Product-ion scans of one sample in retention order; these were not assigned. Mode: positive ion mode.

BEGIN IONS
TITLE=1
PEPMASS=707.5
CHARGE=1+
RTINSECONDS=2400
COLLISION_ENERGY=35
689.4 5
613.6 6
595.6 100
595.0 7
END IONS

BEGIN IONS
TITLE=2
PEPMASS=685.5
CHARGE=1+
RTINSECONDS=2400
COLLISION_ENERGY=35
666.9 42
640.9 23
587.2 53
573.5 100
569.3 27
567.5 26
473.2 53
430.3 33
428.9 23
367.3 31
END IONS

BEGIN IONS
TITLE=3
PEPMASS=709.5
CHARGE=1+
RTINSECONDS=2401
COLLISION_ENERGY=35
597.6 100
597.0 32
END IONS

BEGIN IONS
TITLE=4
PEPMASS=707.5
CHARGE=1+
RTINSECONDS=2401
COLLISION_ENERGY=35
689.4 5
609.5 7
595.6 100
521.5 5
END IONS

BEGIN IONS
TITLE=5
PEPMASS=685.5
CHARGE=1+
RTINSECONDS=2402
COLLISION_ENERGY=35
666.9 67
605.4 100
587.5 75
573.4 86
526.9 55
518.3 50
407.0 39
405.0 64
331.3 70
223.1 60
END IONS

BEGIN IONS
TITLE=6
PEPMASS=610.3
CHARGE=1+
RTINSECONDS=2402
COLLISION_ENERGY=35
578.3 12
577.3 25
449.2 30
448.2 99
436.2 15
398.4 31
397.3 100
368.2 12
365.3 12
195.2 16
END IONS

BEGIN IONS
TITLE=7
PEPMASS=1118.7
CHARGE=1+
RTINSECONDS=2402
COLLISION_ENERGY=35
915.7 62
909.6 16
829.9 100
END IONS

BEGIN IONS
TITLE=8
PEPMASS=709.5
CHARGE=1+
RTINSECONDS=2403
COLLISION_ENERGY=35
597.5 100
596.7 17
END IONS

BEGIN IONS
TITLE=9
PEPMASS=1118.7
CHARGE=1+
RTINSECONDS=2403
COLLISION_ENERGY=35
1060.6 73
931.9 76
920.6 49
908.6 61
783.6 100
736.2 85
654.7 77
652.2 27
595.4 21
358.1 77
END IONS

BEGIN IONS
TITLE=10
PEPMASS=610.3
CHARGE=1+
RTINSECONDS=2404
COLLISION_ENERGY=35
578.4 9
577.3 21
449.3 23
448.3 95
436.2 15
398.3 25
397.3 100
368.2 10
365.2 11
195.2 16
END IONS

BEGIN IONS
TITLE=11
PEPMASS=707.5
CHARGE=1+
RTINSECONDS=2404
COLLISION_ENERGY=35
689.4 5
613.5 7
595.4 100
END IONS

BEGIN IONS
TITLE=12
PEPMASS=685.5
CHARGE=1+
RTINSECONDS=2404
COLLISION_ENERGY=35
668.0 43
666.9 45
649.5 22
573.6 100
505.3 41
423.0 40
403.2 24
370.9 23
335.2 44
299.2 24
END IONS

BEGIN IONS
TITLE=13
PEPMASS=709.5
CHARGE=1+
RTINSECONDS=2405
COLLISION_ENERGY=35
597.4 100
596.6 15
END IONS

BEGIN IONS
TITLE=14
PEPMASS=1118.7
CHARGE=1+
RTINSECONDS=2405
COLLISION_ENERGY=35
1100.7 100
1091.9 56
962.7 35
791.1 64
763.3 17
456.2 18
END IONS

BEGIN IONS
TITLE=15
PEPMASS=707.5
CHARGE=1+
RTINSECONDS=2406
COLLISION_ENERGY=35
595.5 100
END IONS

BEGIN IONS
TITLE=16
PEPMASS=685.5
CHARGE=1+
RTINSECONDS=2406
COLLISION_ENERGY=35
667.5 77
587.4 71
573.4 100
431.1 17
425.0 18
405.9 15
405.1 52
335.4 16
317.5 36
261.6 16
END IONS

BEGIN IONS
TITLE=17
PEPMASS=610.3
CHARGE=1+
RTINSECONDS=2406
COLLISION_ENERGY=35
578.3 10
577.2 23
449.2 25
448.2 100
436.1 14
398.3 26
397.3 96
368.2 12
365.2 12
195.2 16
END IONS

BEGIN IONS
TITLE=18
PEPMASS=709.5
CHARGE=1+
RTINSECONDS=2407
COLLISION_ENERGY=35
597.5 100
END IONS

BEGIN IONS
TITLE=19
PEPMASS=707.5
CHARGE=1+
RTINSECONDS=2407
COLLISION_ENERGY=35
613.6 9
609.4 6
595.5 100
END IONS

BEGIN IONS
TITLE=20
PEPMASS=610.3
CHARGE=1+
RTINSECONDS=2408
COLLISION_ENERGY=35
578.4 9
577.3 23
449.2 24
448.2 93
436.1 14
398.3 23
397.3 100
368.2 9
365.3 13
195.1 14
END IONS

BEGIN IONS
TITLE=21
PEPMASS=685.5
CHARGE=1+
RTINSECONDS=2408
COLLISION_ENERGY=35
667.0 33
626.2 20
616.3 30
605.8 36
573.4 100
473.3 22
445.3 35
405.0 80
327.4 23
317.4 77
END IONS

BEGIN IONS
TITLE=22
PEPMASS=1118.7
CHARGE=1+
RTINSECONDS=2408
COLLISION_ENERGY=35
1101.3 30
1037.8 100
962.8 94
902.9 45
END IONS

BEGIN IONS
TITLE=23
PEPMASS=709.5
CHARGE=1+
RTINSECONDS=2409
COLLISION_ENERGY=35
691.3 5
597.4 100
596.6 13
END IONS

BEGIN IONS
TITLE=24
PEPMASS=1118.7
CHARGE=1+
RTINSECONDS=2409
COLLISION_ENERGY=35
1091.9 32
962.6 50
937.9 60
763.3 22
602.2 55
562.3 38
530.3 39
524.6 100
488.4 53
446.9 40
END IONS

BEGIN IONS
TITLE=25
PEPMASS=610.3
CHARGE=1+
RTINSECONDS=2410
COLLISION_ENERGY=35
578.4 10
577.2 24
449.3 26
448.3 98
436.2 14
398.3 27
397.3 100
368.2 11
365.3 11
195.1 16
END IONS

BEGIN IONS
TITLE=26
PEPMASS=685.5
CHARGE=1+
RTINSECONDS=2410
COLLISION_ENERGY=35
587.5 32
573.6 100
503.1 24
483.6 19
405.1 38
367.4 10
333.4 29
317.3 19
285.1 12
209.1 10
END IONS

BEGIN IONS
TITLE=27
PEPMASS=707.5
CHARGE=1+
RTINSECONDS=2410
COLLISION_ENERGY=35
613.6 6
595.6 100
END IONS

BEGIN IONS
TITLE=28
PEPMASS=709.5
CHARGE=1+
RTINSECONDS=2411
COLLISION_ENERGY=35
597.5 100
END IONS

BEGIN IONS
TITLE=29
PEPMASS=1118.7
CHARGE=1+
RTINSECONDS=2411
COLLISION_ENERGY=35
1100.7 41
1091.8 100
963.1 28
912.4 41
892.7 27
862.0 27
840.6 61
775.7 28
682.6 27
583.3 30
END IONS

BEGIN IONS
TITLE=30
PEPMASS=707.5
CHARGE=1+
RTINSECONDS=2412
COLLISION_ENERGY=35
613.6 8
609.4 8
595.6 100
594.9 9
577.4 5
END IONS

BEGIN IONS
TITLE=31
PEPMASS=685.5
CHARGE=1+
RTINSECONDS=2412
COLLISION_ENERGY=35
668.2 16
667.1 16
651.1 13
588.1 23
587.4 35
573.4 100
423.1 17
405.1 38
317.4 14
261.3 13
END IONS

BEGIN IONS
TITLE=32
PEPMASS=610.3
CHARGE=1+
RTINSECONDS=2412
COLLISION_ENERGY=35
578.3 11
577.3 22
449.2 27
448.2 100
436.1 15
398.2 28
397.2 96
368.2 12
365.2 12
195.1 16
END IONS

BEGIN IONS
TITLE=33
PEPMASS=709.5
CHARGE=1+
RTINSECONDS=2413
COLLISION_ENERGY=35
597.5 100
596.7 16
END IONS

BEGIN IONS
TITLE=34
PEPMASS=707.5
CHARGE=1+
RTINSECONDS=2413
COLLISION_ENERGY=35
613.5 5
609.6 5
595.5 100
521.5 6
END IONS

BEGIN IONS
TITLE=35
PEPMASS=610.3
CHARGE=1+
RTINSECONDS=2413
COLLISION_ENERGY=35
578.3 9
577.3 21
449.2 27
448.2 90
436.1 15
398.3 25
397.3 100
368.2 11
365.2 11
195.1 15
END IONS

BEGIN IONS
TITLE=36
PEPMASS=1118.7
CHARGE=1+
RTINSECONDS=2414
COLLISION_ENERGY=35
1100.8 66
1087.1 100
1082.4 14
1023.3 17
1020.0 40
755.4 16
676.2 52
524.6 13
END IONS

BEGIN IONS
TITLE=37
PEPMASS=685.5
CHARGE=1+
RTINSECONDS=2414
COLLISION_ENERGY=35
668.2 25
667.3 52
625.6 25
587.5 74
447.5 36
404.9 100
379.4 61
362.4 35
357.4 30
335.2 42
END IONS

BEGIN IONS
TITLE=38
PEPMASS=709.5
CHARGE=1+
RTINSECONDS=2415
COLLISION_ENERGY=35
597.5 100
596.6 14
END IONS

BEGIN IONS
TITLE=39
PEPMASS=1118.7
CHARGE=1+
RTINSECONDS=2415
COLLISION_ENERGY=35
956.1 61
809.7 31
794.8 15
794.0 30
654.2 78
575.0 80
560.4 88
524.1 100
END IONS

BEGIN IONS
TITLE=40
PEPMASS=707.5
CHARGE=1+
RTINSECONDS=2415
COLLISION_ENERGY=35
613.5 5
595.4 100
END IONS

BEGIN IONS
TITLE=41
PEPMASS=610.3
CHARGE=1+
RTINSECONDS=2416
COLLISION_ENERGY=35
578.4 10
577.3 24
449.3 25
448.2 100
436.1 12
398.2 27
397.2 96
368.1 10
365.2 13
195.1 14
END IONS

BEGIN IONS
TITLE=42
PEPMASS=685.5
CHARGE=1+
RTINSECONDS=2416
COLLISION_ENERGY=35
668.4 31
587.4 67
584.7 24
573.3 100
503.6 26
473.2 34
429.4 28
348.7 37
292.2 17
261.1 20
END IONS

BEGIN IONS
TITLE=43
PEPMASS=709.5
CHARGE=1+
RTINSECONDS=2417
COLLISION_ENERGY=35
597.4 100
END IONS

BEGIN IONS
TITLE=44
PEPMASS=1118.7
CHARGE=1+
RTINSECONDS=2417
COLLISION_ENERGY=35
1090.4 39
1044.7 100
1021.3 80
988.3 50
956.6 67
854.5 29
787.3 75
666.1 40
644.0 47
524.7 78
END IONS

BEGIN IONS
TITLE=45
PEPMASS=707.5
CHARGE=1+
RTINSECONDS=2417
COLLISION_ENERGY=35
595.4 100
521.5 4
447.2 5
END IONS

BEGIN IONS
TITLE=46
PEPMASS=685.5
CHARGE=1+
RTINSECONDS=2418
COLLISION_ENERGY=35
667.5 61
620.4 20
586.8 21
585.4 18
573.6 100
479.7 28
428.8 21
421.5 26
415.1 19
317.2 75
END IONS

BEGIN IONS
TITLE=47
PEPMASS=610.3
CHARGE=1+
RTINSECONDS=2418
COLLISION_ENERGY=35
578.2 8
577.3 22
449.2 25
448.2 96
436.2 12
398.2 28
397.2 100
368.1 12
365.3 12
195.1 17
END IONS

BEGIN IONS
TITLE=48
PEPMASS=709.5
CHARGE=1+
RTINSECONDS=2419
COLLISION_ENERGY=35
597.5 100
596.7 14
END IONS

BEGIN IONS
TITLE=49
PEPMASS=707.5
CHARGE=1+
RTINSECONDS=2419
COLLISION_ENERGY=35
613.4 7
609.6 5
595.5 100
577.7 4
539.6 5
521.6 5
413.3 4
END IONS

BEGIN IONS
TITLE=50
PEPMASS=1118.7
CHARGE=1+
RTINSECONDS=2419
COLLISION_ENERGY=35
877.3 31
819.4 40
539.5 48
524.3 100
END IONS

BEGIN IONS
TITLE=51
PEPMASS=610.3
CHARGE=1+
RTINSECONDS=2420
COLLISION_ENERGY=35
578.3 13
577.3 18
449.2 33
448.2 98
436.2 14
398.2 34
397.2 100
368.2 11
365.2 11
195.0 15
END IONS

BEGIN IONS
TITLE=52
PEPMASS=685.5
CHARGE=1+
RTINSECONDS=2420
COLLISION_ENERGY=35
667.6 81
644.5 44
606.7 30
587.4 50
573.5 100
572.5 33
467.7 28
422.8 26
407.5 28
405.1 39
END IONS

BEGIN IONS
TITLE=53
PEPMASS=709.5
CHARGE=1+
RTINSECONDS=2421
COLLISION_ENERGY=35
597.4 100
END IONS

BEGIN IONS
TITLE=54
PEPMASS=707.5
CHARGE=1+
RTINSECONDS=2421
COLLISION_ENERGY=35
613.6 7
609.4 8
595.4 100
END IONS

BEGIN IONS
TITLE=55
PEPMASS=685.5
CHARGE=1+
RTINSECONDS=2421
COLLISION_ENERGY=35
667.3 29
653.2 16
611.1 22
587.3 54
573.3 100
499.5 19
476.3 14
405.1 26
344.9 16
275.2 14
END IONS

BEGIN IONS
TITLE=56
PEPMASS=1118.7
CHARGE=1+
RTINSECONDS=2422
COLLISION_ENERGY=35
1082.8 9
838.6 17
682.6 100
650.3 78
END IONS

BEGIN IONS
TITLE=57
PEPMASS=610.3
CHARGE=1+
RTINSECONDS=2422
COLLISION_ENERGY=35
578.4 9
577.3 22
449.2 25
448.2 96
436.1 15
398.3 26
397.3 100
368.2 13
365.2 12
195.1 14
END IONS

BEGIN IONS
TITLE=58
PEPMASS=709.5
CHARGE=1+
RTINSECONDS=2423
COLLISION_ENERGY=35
597.5 100
596.7 14
END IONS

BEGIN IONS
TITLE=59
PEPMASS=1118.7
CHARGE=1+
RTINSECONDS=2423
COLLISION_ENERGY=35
1100.6 85
1091.7 100
1090.8 52
1023.6 41
956.4 72
916.0 46
838.8 78
776.0 28
649.4 56
604.5 62
END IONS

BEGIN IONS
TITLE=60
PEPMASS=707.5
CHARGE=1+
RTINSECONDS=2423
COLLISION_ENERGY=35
613.5 5
595.5 100
END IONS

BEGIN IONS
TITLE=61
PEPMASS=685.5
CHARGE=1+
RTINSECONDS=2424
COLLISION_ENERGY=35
667.4 30
666.8 20
587.4 45
573.4 100
553.3 29
513.0 22
441.4 22
423.0 20
415.8 21
346.7 26
END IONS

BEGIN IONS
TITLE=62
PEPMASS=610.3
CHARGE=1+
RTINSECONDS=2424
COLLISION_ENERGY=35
578.3 8
577.3 23
449.3 23
448.2 100
436.2 14
398.3 26
397.2 98
368.2 11
365.3 12
195.2 14
END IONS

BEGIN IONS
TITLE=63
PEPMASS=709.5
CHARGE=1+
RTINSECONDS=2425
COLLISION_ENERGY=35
597.4 100
END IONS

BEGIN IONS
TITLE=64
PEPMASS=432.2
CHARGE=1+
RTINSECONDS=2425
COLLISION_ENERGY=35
415.0 100
END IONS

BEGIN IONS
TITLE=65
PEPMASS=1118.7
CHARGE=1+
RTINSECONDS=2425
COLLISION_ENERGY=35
1100.7 96
1090.5 100
1087.3 88
1075.8 23
1058.2 47
956.0 41
948.8 23
892.7 56
881.5 59
816.4 36
END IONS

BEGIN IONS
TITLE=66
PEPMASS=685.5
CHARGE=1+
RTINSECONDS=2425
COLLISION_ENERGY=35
667.4 49
638.8 32
587.5 100
573.4 97
429.1 42
425.1 30
423.1 49
421.3 62
405.0 86
335.4 28
END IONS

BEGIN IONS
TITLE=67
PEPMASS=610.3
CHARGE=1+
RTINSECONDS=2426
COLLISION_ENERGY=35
578.3 9
577.3 23
449.3 25
448.2 98
436.3 12
398.2 28
397.2 100
368.2 11
365.2 12
195.1 15
END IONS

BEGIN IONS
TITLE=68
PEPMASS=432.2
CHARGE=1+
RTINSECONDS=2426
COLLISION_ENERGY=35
415.1 100
END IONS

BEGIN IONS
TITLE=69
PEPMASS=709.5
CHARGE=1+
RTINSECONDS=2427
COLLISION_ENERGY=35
597.5 100
596.9 20
END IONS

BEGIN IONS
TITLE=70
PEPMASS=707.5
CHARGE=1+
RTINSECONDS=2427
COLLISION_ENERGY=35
595.4 100
END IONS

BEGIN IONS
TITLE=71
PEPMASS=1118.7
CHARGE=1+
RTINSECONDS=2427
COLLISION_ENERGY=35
1101.0 22
1092.0 63
954.4 29
904.0 18
898.6 51
827.7 31
785.8 100
654.1 10
397.3 9
END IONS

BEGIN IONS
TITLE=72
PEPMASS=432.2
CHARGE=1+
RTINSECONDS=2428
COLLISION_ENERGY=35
415.1 100
414.5 13
END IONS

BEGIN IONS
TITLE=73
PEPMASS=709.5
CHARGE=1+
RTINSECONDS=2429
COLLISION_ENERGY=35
691.0 4
597.6 100
596.5 17
END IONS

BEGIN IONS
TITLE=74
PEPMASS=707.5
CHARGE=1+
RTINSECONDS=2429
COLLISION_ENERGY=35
613.5 7
595.4 100
539.5 5
END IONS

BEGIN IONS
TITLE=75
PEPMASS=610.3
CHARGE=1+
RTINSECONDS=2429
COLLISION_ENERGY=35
578.4 9
577.3 22
449.2 24
448.2 86
436.2 13
398.4 25
397.3 100
368.1 12
365.3 11
195.1 14
END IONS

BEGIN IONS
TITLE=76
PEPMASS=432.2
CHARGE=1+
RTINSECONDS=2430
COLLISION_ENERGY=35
415.0 100
END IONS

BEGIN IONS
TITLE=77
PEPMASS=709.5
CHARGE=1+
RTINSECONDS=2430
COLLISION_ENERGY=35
597.5 100
596.5 10
579.5 4
END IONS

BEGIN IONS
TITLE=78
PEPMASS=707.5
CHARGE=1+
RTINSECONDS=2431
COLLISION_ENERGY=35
675.4 4
613.5 5
595.4 100
577.4 4
573.3 6
451.3 4
END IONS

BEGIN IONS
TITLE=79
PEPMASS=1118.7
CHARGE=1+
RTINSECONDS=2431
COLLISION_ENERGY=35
1091.7 100
1088.9 16
956.5 62
764.1 38
763.4 47
697.8 27
END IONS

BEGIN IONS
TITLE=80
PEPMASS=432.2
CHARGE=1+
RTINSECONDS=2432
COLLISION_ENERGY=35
415.2 100
414.5 18
END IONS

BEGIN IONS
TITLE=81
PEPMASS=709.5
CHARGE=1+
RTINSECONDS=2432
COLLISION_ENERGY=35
597.4 100
END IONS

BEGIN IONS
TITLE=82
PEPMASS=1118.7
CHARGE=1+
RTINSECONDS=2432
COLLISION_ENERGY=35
1101.6 100
1100.8 23
1075.4 38
995.8 66
912.4 25
850.5 59
780.0 18
698.7 71
665.5 23
558.7 25
END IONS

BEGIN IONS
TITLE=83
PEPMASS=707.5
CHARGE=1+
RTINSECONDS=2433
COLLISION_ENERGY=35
613.5 8
595.5 100
577.7 5
451.4 5
END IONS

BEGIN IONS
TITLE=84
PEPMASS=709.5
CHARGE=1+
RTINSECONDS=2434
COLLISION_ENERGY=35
597.4 100
END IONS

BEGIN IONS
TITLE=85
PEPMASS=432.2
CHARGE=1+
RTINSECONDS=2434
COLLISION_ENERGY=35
417.6 22
415.2 100
414.5 86
396.3 19
370.3 12
361.0 32
344.1 20
313.4 27
271.1 13
208.1 12
END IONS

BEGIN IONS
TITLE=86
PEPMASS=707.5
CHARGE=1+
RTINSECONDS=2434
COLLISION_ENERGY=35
595.5 100
END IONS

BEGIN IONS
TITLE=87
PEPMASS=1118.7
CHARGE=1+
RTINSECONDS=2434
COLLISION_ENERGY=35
1075.8 19
1018.5 81
944.6 67
938.5 18
862.8 47
795.1 100
654.6 27
578.4 34
END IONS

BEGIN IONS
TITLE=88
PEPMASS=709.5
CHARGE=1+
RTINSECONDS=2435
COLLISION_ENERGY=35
691.3 6
597.5 100
596.4 18
END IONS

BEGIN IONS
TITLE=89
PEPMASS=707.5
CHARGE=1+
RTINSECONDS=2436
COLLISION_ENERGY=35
613.5 8
609.3 7
595.5 100
577.5 5
521.4 5
END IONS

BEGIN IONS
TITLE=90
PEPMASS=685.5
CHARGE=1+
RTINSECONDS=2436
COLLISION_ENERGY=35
658.1 71
655.2 63
653.5 100
605.7 92
573.0 56
478.3 75
474.5 60
405.3 88
342.0 83
255.2 57
END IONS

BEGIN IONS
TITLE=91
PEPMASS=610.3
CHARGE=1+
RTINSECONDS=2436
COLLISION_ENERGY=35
578.3 9
577.3 22
449.2 25
448.2 96
436.1 14
398.2 27
397.2 100
368.2 12
365.2 11
195.1 14
END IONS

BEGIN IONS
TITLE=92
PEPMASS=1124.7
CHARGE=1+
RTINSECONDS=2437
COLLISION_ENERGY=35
1106.7 24
1105.7 23
1066.6 92
1065.7 100
995.7 6
994.6 8
END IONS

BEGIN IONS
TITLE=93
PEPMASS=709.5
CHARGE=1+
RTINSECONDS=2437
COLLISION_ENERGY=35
597.5 100
596.6 12
END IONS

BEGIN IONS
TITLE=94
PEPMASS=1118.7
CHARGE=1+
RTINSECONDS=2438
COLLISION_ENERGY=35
1090.3 24
962.7 100
942.6 24
652.5 41
521.2 44
END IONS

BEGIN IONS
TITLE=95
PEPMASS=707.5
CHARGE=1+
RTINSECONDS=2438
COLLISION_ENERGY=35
613.6 4
609.4 5
595.5 100
END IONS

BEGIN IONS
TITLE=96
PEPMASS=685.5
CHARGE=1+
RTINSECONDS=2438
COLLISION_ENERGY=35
667.3 84
593.6 35
587.6 34
573.6 100
503.1 66
432.3 91
405.1 43
345.3 43
335.2 56
279.1 31
END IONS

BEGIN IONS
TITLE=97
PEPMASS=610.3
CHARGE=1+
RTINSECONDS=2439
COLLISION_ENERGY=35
578.3 10
577.3 21
449.2 25
448.2 100
436.1 14
398.3 27
397.2 92
368.2 11
365.2 11
195.2 14
END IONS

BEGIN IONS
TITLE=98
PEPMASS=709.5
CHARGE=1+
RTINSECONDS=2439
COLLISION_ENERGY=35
597.5 100
596.7 16
END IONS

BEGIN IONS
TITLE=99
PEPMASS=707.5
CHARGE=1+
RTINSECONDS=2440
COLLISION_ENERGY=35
613.6 7
609.4 5
595.6 100
521.4 4
END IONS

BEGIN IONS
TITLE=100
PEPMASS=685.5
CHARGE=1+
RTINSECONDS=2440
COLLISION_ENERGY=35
667.2 52
621.4 27
587.8 58
587.1 38
573.2 100
478.5 24
423.3 29
349.2 29
335.5 25
293.5 24
END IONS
